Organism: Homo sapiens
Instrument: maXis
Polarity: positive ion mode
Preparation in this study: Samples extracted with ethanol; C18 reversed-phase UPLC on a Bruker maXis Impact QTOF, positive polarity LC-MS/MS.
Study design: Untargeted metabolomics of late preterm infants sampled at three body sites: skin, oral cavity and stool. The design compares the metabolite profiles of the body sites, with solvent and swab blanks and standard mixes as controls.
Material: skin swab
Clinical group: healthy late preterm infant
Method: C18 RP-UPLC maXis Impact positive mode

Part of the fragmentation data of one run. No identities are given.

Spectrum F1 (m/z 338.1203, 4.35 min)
(336.198 1.00) (335.194 0.45) (338.118 0.45) (215.030 0.39) (167.073 0.26) (105.038 0.21) (135.086 0.20) (149.065 0.18)
(160.997 0.16) (105.075 0.14)

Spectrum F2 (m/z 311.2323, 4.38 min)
(149.064 1.00) (105.038 0.61) (125.101 0.14) (161.104 0.11) (135.088 0.10) (123.085 0.09) (189.135 0.09) (121.105 0.08)
(135.119 0.08) (119.086 0.08) (149.102 0.08) (121.070 0.06) (165.103 0.06) (179.111 0.06) (145.103 0.05) (309.145 0.05)
(215.153 0.05) (105.071 0.05) (147.085 0.05) (309.181 0.05)

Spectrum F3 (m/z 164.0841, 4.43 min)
(105.039 1.00) (95.053 0.33) (77.042 0.17) (106.042 0.12) (78.045 0.03) (96.055 0.02)

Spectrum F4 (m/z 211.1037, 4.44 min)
(105.038 1.00) (149.063 0.58) (106.041 0.10) (95.053 0.07) (77.042 0.05) (150.069 0.03)

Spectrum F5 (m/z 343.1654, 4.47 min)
(163.082 1.00) (105.037 0.85) (164.082 0.15) (106.040 0.07) (149.065 0.07) (125.063 0.07) (149.100 0.05) (147.120 0.05)
(193.108 0.05) (165.093 0.04) (93.071 0.04) (285.078 0.04) (135.084 0.04)

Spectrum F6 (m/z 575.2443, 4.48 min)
(337.116 1.00) (261.119 0.38) (338.120 0.22) (365.150 0.15) (262.123 0.06) (366.151 0.03) (339.120 0.02)

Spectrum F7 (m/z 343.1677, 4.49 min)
(163.080 1.00) (105.037 0.82) (164.085 0.13) (106.040 0.11) (181.054 0.08) (109.105 0.07) (215.033 0.06) (261.108 0.06)
(133.104 0.06) (179.111 0.05) (215.103 0.04) (197.019 0.04) (81.073 0.04) (160.997 0.04) (131.090 0.04)

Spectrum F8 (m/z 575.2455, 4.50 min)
(337.116 1.00) (261.119 0.45) (338.120 0.18) (262.122 0.06) (339.122 0.03)

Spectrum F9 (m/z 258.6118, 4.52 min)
(105.037 1.00) (215.030 0.61) (197.018 0.43) (163.081 0.35) (179.008 0.25) (106.041 0.12) (160.996 0.11) (164.085 0.07)
(216.033 0.06) (211.036 0.06) (233.040 0.04) (198.022 0.04) (95.053 0.03) (77.042 0.03) (229.048 0.03) (133.023 0.02)
(193.023 0.02) (183.039 0.02) (117.005 0.02)

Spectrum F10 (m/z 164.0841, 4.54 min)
(105.039 1.00) (95.053 0.27) (77.042 0.18) (106.042 0.08) (96.056 0.02)

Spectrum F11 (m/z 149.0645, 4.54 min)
(105.040 1.00) (95.052 0.23) (149.065 0.22) (77.042 0.15) (106.042 0.14)

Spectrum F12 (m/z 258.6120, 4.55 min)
(105.037 1.00) (215.030 0.48) (163.081 0.41) (197.019 0.33) (179.008 0.16) (106.041 0.11) (160.996 0.10) (216.033 0.07)
(164.085 0.06) (233.041 0.05) (95.052 0.04) (198.020 0.03) (77.043 0.03) (211.036 0.03) (209.076 0.03) (112.995 0.03)
(191.069 0.03) (133.019 0.02) (229.050 0.02)

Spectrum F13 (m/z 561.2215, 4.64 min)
(323.091 1.00) (341.102 0.84) (313.105 0.46) (295.096 0.38) (215.031 0.37) (197.018 0.26) (261.120 0.22) (324.096 0.15)
(342.107 0.14) (296.099 0.11) (179.008 0.10) (314.108 0.09) (255.061 0.08) (321.172 0.06) (277.085 0.06) (262.125 0.05)
(325.099 0.05) (160.996 0.05) (323.189 0.04) (163.083 0.04) (323.155 0.04) (515.208 0.04)

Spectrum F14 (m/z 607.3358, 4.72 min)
(387.218 1.00) (369.207 0.75) (366.150 0.52) (365.148 0.39) (261.117 0.23) (388.223 0.21) (370.209 0.20) (367.217 0.14)
(607.333 0.13) (351.195 0.12) (262.123 0.12) (247.092 0.11) (367.156 0.10) (229.082 0.06) (337.116 0.06) (605.399 0.06)
(605.313 0.06) (269.110 0.06) (365.208 0.05) (369.107 0.05) (373.188 0.05) (371.192 0.05)

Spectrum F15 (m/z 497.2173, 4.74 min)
(261.118 1.00) (259.102 0.12) (262.121 0.12) (497.217 0.08) (437.191 0.07) (377.168 0.05) (317.147 0.03) (438.197 0.03)
(117.073 0.03) (175.117 0.02)

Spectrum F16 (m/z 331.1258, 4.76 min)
(149.064 1.00) (105.037 0.24) (331.127 0.18) (150.065 0.10)

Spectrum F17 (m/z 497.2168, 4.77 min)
(259.102 1.00) (261.117 0.92) (497.215 0.23) (437.192 0.21) (377.168 0.17) (260.107 0.15) (262.121 0.12) (175.117 0.11)
(317.147 0.08) (117.073 0.08) (438.200 0.06) (257.122 0.04) (131.089 0.03) (378.170 0.03) (157.106 0.03) (95.053 0.02)

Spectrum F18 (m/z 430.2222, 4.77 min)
(149.063 1.00) (235.140 0.52) (175.117 0.42) (227.137 0.29) (245.146 0.24) (427.246 0.20) (105.037 0.18) (189.121 0.17)
(428.251 0.12) (133.105 0.12) (125.097 0.10) (193.130 0.10) (150.063 0.10) (236.145 0.08) (159.070 0.08) (141.095 0.08)
(131.090 0.08) (171.108 0.07) (239.136 0.07) (149.100 0.07) (83.090 0.07) (123.084 0.06)

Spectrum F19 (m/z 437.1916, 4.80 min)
(435.176 1.00) (228.137 0.23) (435.250 0.20) (246.148 0.19) (235.138 0.19) (125.099 0.18) (435.283 0.18) (245.146 0.17)
(377.170 0.15) (227.133 0.14) (175.118 0.11) (189.119 0.11) (190.121 0.10) (126.103 0.07) (317.142 0.06) (97.104 0.05)
(229.141 0.04) (398.236 0.04) (247.147 0.04) (236.144 0.04) (171.105 0.04) (434.243 0.03)

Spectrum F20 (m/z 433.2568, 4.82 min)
(245.146 1.00) (227.134 0.86) (125.099 0.63) (189.118 0.51) (171.107 0.42) (97.105 0.19) (415.244 0.16) (246.147 0.13)
(107.090 0.13) (153.094 0.12) (397.232 0.10) (149.065 0.09) (228.137 0.09) (135.083 0.08) (235.140 0.08) (143.111 0.07)
(190.120 0.06) (175.118 0.05) (105.036 0.05) (247.152 0.04) (83.090 0.03) (172.111 0.03)

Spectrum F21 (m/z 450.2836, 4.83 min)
(245.146 1.00) (227.134 0.78) (125.100 0.55) (189.117 0.39) (171.110 0.28) (246.147 0.24) (97.103 0.18) (415.245 0.13)
(447.245 0.12) (143.114 0.12) (397.238 0.11) (228.137 0.09) (333.179 0.09) (448.252 0.09) (447.291 0.08) (233.089 0.08)
(83.089 0.07) (153.094 0.07) (245.087 0.06) (223.103 0.06) (247.099 0.06) (190.120 0.06)

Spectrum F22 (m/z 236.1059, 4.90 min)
(105.037 1.00) (163.079 0.24) (189.049 0.15) (227.068 0.15) (171.038 0.12) (131.004 0.11) (95.052 0.10) (201.050 0.09)
(79.057 0.08) (123.045 0.07) (217.081 0.07) (209.055 0.06) (106.042 0.05)

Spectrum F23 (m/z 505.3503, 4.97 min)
(505.350 1.00) (503.309 0.11) (227.133 0.09) (261.118 0.06) (189.116 0.04) (245.146 0.04) (233.085 0.04) (471.266 0.04)
(503.240 0.03) (283.164 0.03) (265.154 0.03) (125.096 0.03) (301.174 0.02) (171.105 0.02) (123.080 0.02) (191.114 0.02)
(285.110 0.02) (228.137 0.02) (147.085 0.02) (217.152 0.02)

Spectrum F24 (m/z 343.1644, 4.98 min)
(105.036 1.00) (163.080 0.93) (179.076 0.16) (164.085 0.11) (149.059 0.08) (105.072 0.06) (135.085 0.05) (285.103 0.05)
(95.089 0.05) (273.142 0.05) (145.070 0.04) (135.048 0.04) (293.210 0.04) (303.119 0.04) (141.097 0.04)

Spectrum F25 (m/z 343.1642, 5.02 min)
(163.079 1.00) (105.037 0.98) (149.061 0.20) (164.082 0.10) (135.083 0.06) (106.038 0.05) (95.090 0.04) (341.243 0.04)

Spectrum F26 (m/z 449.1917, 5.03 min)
(449.192 1.00) (333.103 0.22) (447.248 0.06) (227.135 0.05) (334.109 0.05) (245.144 0.04) (241.150 0.04) (125.099 0.04)
(447.289 0.04) (259.161 0.03) (139.114 0.03) (233.085 0.03) (387.218 0.02) (189.120 0.02) (149.064 0.02) (257.103 0.02)
(203.133 0.02) (411.251 0.02) (215.029 0.02) (163.114 0.02) (171.107 0.02) (126.103 0.01)

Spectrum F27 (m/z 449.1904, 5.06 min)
(449.192 1.00) (333.103 0.17) (139.115 0.09) (447.250 0.08) (245.145 0.06) (125.097 0.05) (241.148 0.04) (259.159 0.03)
(227.135 0.03) (215.026 0.03) (121.105 0.03) (149.065 0.03) (233.081 0.03) (203.136 0.03) (229.077 0.03) (334.102 0.03)
(429.257 0.03) (231.068 0.02) (261.116 0.02) (189.113 0.02) (185.119 0.02) (411.246 0.02)

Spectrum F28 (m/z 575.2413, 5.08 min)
(337.113 1.00) (261.116 0.69) (338.117 0.26) (365.145 0.21) (262.122 0.10) (201.132 0.08) (143.089 0.05) (366.150 0.04)
(339.120 0.04) (159.122 0.03) (233.083 0.03) (261.154 0.03) (573.317 0.03) (183.125 0.02)

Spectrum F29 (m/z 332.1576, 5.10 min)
(149.064 1.00) (165.059 0.37) (121.032 0.34) (105.036 0.24) (150.066 0.08) (122.035 0.04) (166.060 0.04)

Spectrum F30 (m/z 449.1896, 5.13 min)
(149.063 1.00) (449.190 0.71) (149.028 0.17) (241.150 0.13) (105.036 0.11) (259.161 0.10) (245.144 0.10) (327.146 0.09)
(227.132 0.09) (333.101 0.08) (139.115 0.08) (150.065 0.07) (447.248 0.07) (229.076 0.06) (171.107 0.06) (189.118 0.05)
(447.282 0.05) (121.104 0.04) (203.131 0.04) (411.244 0.03) (429.256 0.03) (125.100 0.03)

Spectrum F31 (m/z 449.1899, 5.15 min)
(449.192 1.00) (149.063 0.72) (149.027 0.19) (327.149 0.15) (105.037 0.15) (229.075 0.14) (447.250 0.12) (227.135 0.11)
(245.143 0.09) (447.284 0.08) (139.115 0.08) (393.095 0.07) (150.066 0.07) (121.104 0.05) (125.099 0.05) (429.263 0.05)
(333.107 0.04) (337.033 0.04) (215.026 0.04) (241.150 0.04) (189.119 0.04) (259.163 0.04)

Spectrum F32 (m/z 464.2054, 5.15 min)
(149.063 1.00) (149.028 0.18) (150.067 0.10) (105.037 0.09) (193.091 0.07) (461.234 0.05) (261.104 0.05) (106.048 0.05)
(215.028 0.05) (233.083 0.04) (289.136 0.04) (245.146 0.04) (171.103 0.03)

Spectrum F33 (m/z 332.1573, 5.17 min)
(149.064 1.00) (105.036 0.23) (121.032 0.15) (165.057 0.12) (150.067 0.09) (106.039 0.04) (166.058 0.02) (122.035 0.02)

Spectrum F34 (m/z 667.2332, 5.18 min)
(353.110 1.00) (337.114 0.57) (354.112 0.22) (338.117 0.11) (353.231 0.06) (335.200 0.05) (665.354 0.04) (351.221 0.04)
(665.419 0.04) (227.140 0.03) (339.118 0.03) (353.198 0.02) (351.189 0.02) (549.245 0.02) (455.202 0.02) (609.282 0.02)
(365.144 0.02) (611.272 0.02) (335.237 0.02) (163.085 0.02)

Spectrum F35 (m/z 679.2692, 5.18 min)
(365.144 1.00) (337.113 0.50) (353.108 0.25) (366.149 0.19) (338.119 0.09) (367.153 0.05) (353.240 0.03) (351.220 0.03)
(365.095 0.03) (677.403 0.03) (354.112 0.03) (365.238 0.03) (387.212 0.03) (365.204 0.02) (335.194 0.02) (367.195 0.02)
(337.219 0.02) (677.360 0.02)

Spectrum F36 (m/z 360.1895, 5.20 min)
(163.079 1.00) (105.036 0.82) (149.066 0.11) (164.080 0.11) (167.109 0.08) (209.070 0.06) (137.098 0.06) (109.070 0.06)
(141.095 0.05) (156.114 0.05)

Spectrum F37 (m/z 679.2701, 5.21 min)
(353.109 1.00) (365.146 0.48) (337.115 0.24) (366.149 0.12) (354.111 0.11) (338.118 0.05) (349.206 0.05) (165.057 0.04)
(149.062 0.04) (347.191 0.02) (367.121 0.02) (353.231 0.02)

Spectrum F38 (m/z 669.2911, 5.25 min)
(669.291 1.00) (337.114 0.76) (353.109 0.74) (609.268 0.58) (549.244 0.29) (610.272 0.18) (338.118 0.15) (227.148 0.15)
(489.222 0.14) (354.115 0.11) (429.198 0.10) (550.249 0.10) (353.202 0.07) (337.207 0.06) (369.178 0.06) (287.171 0.06)
(169.105 0.05) (228.152 0.04) (611.274 0.04) (490.227 0.04) (387.181 0.03) (667.335 0.03)

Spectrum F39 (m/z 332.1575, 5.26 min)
(149.063 1.00) (105.036 0.20) (165.060 0.13) (121.032 0.11) (150.067 0.08) (125.099 0.03) (97.104 0.03) (106.040 0.03)
(153.095 0.03) (107.088 0.02) (171.105 0.02) (197.015 0.02)

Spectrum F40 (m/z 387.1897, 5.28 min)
(105.072 1.00) (121.068 0.17) (106.076 0.13) (93.072 0.04) (103.055 0.03) (147.068 0.02) (85.030 0.02)

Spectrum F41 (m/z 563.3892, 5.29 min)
(563.389 1.00) (227.132 0.11) (561.356 0.09) (353.112 0.05) (189.117 0.05) (213.116 0.04) (415.243 0.04) (373.196 0.03)
(171.105 0.03) (337.110 0.03) (397.235 0.03) (323.196 0.03) (245.142 0.03) (201.129 0.02) (125.099 0.02) (261.112 0.02)
(351.193 0.02) (228.138 0.02) (525.286 0.02) (543.302 0.02) (561.276 0.02) (560.310 0.02)

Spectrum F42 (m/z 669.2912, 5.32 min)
(669.291 1.00) (609.267 0.51) (549.244 0.28) (337.111 0.20) (610.271 0.19) (227.148 0.19) (489.219 0.16) (353.106 0.14)
(169.104 0.09) (550.246 0.09) (429.204 0.06) (338.116 0.05) (228.151 0.05) (287.172 0.05) (611.275 0.04) (409.171 0.04)
(490.224 0.04) (369.175 0.03) (551.257 0.03) (667.340 0.03) (141.073 0.03) (209.139 0.02)

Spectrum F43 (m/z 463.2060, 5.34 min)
(463.206 1.00) (347.119 0.16) (233.086 0.05) (348.122 0.04) (461.262 0.02) (461.185 0.02) (461.227 0.02) (461.299 0.02)
(243.093 0.02) (149.063 0.01) (307.159 0.01) (271.121 0.01) (145.102 0.01)

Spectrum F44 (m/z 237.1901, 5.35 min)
(105.036 1.00) (163.080 0.22) (95.051 0.12) (105.073 0.04)

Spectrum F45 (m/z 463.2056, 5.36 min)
(463.204 1.00) (347.118 0.18) (243.088 0.07) (233.083 0.05) (348.120 0.04) (461.265 0.03) (227.134 0.03) (443.281 0.03)
(255.166 0.03) (461.224 0.02) (273.177 0.02) (245.143 0.02) (153.135 0.02) (149.065 0.01) (425.257 0.01) (135.122 0.01)
(121.106 0.01) (139.076 0.01) (159.123 0.01) (285.068 0.01) (193.100 0.01) (189.117 0.01)

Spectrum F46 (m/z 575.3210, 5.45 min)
(337.112 1.00) (261.115 0.68) (227.132 0.35) (365.146 0.26) (387.211 0.17) (338.114 0.17) (262.118 0.12) (189.117 0.12)
(213.116 0.11) (335.096 0.09) (369.198 0.08) (401.223 0.08) (143.074 0.08) (125.098 0.07) (171.105 0.07) (245.141 0.06)
(153.094 0.06) (575.326 0.06) (397.228 0.06) (539.298 0.06) (557.313 0.06) (415.242 0.06)

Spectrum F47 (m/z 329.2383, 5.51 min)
(149.063 1.00) (105.036 0.19) (265.221 0.10) (327.261 0.05) (121.105 0.05) (137.099 0.05) (98.985 0.04) (219.059 0.04)
(237.069 0.04) (151.117 0.04) (207.058 0.04) (105.074 0.04) (150.067 0.04) (93.071 0.04) (275.208 0.04) (247.211 0.03)
(125.063 0.03) (81.071 0.03) (95.089 0.03) (135.085 0.03) (155.111 0.03) (149.131 0.03)

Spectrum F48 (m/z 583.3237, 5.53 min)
(583.324 1.00) (337.112 0.36) (581.335 0.18) (395.213 0.14) (338.113 0.11) (409.231 0.09) (269.143 0.08) (227.133 0.07)
(423.206 0.05) (580.332 0.05) (267.164 0.05) (337.247 0.04) (396.218 0.04) (189.115 0.04) (153.091 0.03) (345.176 0.03)
(437.230 0.03) (397.227 0.02) (125.098 0.02) (335.229 0.02) (337.210 0.02) (399.217 0.02)

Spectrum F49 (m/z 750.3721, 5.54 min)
(695.304 1.00) (253.164 0.64) (313.185 0.46) (635.283 0.45) (195.121 0.29) (575.261 0.24) (254.168 0.15) (373.207 0.15)
(314.188 0.13) (95.052 0.12) (455.220 0.11) (696.307 0.11) (515.235 0.10) (211.151 0.10) (433.226 0.09) (553.282 0.09)
(636.286 0.08) (493.260 0.08) (435.247 0.08) (141.072 0.07) (169.105 0.07) (374.214 0.06)

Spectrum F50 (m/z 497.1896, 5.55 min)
(497.189 1.00) (261.116 0.51) (495.208 0.09) (495.298 0.08) (233.082 0.08) (285.070 0.07) (277.073 0.07) (381.100 0.06)
(105.034 0.06) (263.087 0.05) (375.150 0.05) (262.119 0.05) (133.091 0.05) (245.072 0.05) (495.358 0.04) (263.169 0.04)
(97.104 0.04) (161.138 0.04)

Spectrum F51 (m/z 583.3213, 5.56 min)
(583.323 1.00) (337.112 0.41) (581.313 0.38) (267.163 0.24) (395.212 0.21) (580.364 0.14) (227.132 0.13) (389.225 0.13)
(125.100 0.11) (261.115 0.10) (338.116 0.09) (347.191 0.07) (409.233 0.07) (163.080 0.07) (175.100 0.06) (471.358 0.06)
(383.219 0.06) (307.102 0.06) (285.140 0.06) (569.312 0.06) (263.088 0.06) (371.228 0.06)

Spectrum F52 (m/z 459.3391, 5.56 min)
(459.340 1.00) (457.326 0.10) (261.115 0.05) (105.035 0.03)

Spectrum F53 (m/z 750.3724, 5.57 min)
(695.303 1.00) (253.164 0.57) (635.284 0.53) (313.188 0.46) (575.259 0.30) (373.209 0.21) (271.172 0.18) (195.121 0.17)
(515.236 0.14) (455.212 0.14) (433.234 0.13) (211.152 0.13) (314.183 0.11) (235.156 0.09) (199.118 0.09) (254.165 0.08)
(493.259 0.08) (173.098 0.07) (149.103 0.06) (636.282 0.06) (613.300 0.06) (395.199 0.06)

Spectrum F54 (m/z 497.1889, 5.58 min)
(497.188 1.00) (261.115 0.61) (381.101 0.10) (233.083 0.08) (277.072 0.07) (495.309 0.06) (283.181 0.06) (149.062 0.05)
(177.113 0.05) (262.115 0.05) (495.278 0.04) (239.154 0.04)

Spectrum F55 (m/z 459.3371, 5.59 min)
(459.337 1.00) (457.326 0.17) (201.102 0.05) (149.062 0.05) (105.074 0.05) (247.088 0.04) (119.087 0.04) (263.083 0.04)
(280.267 0.04)

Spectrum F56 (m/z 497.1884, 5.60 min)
(497.189 1.00) (261.115 0.16) (233.082 0.11) (381.102 0.11) (149.065 0.03) (495.273 0.02) (157.086 0.02) (111.119 0.02)
(262.119 0.02) (305.107 0.02) (283.174 0.02) (495.216 0.01) (382.110 0.01) (337.110 0.01) (375.151 0.01) (267.055 0.01)
(89.062 0.01) (150.068 0.01) (147.122 0.01) (153.092 0.01) (234.085 0.01)

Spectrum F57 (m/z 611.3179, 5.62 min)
(611.317 1.00) (423.208 0.18) (437.225 0.10) (211.096 0.05) (227.133 0.05) (424.210 0.04) (609.311 0.03) (401.225 0.02)
(438.225 0.02) (197.082 0.02) (189.117 0.02) (213.112 0.01) (125.099 0.01) (228.136 0.01) (337.111 0.01) (261.113 0.01)
(608.323 0.01) (439.236 0.01) (157.093 0.01) (425.196 0.01) (263.085 0.01) (365.145 0.01)

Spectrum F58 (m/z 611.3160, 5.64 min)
(611.317 1.00) (423.207 0.17) (437.221 0.09) (211.096 0.06) (609.334 0.06) (424.212 0.05) (227.131 0.04) (267.165 0.03)
(261.109 0.03) (217.049 0.03) (370.103 0.03) (197.084 0.02) (149.062 0.02) (438.227 0.02) (189.115 0.02) (213.115 0.02)
(262.120 0.02) (337.110 0.02) (369.103 0.02) (399.084 0.02) (245.144 0.02) (125.100 0.01)

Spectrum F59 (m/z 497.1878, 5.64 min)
(497.189 1.00) (233.083 0.26) (381.103 0.24) (382.106 0.06) (261.112 0.05) (234.087 0.03) (305.104 0.02) (105.037 0.01)
(495.310 0.01) (375.147 0.01) (157.085 0.01) (133.087 0.01) (89.061 0.01) (277.080 0.01) (383.109 0.01) (149.063 0.01)
(495.196 0.01) (95.050 0.01) (495.259 0.01) (263.085 0.01) (177.118 0.01) (235.090 0.01)

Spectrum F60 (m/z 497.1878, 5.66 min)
(497.187 1.00) (233.083 0.32) (381.102 0.29) (382.103 0.07) (234.087 0.05) (261.114 0.04) (383.109 0.01) (277.073 0.01)
(157.083 0.01) (149.064 0.01) (495.303 0.01) (305.112 0.01)
